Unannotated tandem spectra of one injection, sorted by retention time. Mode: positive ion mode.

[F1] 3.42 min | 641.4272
219.1749, int 100
641.4228, int 30

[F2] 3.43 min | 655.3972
581.2769, int 7
582.2653, int 22
582.2857, int 4
582.3163, int 4
638.2962, int 15
638.3483, int 100

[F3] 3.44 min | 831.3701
195.0359, int 16
195.0493, int 5
618.0067, int 15
619.0153, int 72
637.3408, int 17
831.3743, int 100

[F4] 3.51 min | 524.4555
95.0905, int 2
104.1064, int 5
184.0768, int 65
471.4114, int 7
489.4314, int 4
506.3616, int 11
507.3994, int 14
507.4244, int 46
522.7327, int 33
524.4518, int 100

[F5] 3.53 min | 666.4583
165.0915, int 38
184.0717, int 1
195.0416, int 1
649.3467, int 5
666.4560, int 100

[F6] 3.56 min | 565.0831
116.9689, int 5
195.0362, int 34
268.9513, int 6
310.9963, int 7
329.0073, int 16
353.0429, int 3
371.0544, int 100
565.0844, int 11

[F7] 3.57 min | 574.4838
131.0826, int 4
195.0358, int 48
277.2215, int 6
301.1602, int 9
539.4427, int 12
557.4550, int 53
557.4844, int 16
574.4778, int 100

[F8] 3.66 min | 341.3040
57.0746, int 18
59.0631, int 18
85.1026, int 30
95.0857, int 16
165.0694, int 82
167.0899, int 41
225.2516, int 100
226.0844, int 24
227.1003, int 40

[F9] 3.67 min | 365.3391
67.0530, int 4
84.0861, int 6
109.1031, int 7
365.3426, int 100

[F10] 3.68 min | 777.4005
163.1106, int 13
219.1685, int 2
297.1288, int 5
486.1448, int 9
542.2100, int 3
583.2603, int 15
592.1717, int 15
592.1889, int 10
648.2365, int 6
648.2760, int 4
704.3133, int 96
717.2443, int 6
760.3740, int 100
777.3918, int 29

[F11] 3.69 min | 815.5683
184.0728, int 18
185.0799, int 2
195.0381, int 1
426.9958, int 1
621.0563, int 3
796.5739, int 1
797.0547, int 2
797.5502, int 22
812.9734, int 1
815.5599, int 100

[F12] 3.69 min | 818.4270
59.0644, int 3
429.0935, int 6
430.0158, int 1
758.2791, int 9
799.5635, int 5
818.4252, int 100

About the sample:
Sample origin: Homo sapiens
Study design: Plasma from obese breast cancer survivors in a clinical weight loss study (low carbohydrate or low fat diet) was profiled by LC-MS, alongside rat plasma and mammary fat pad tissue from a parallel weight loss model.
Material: plasma
Method: QTOF positive mode
Study: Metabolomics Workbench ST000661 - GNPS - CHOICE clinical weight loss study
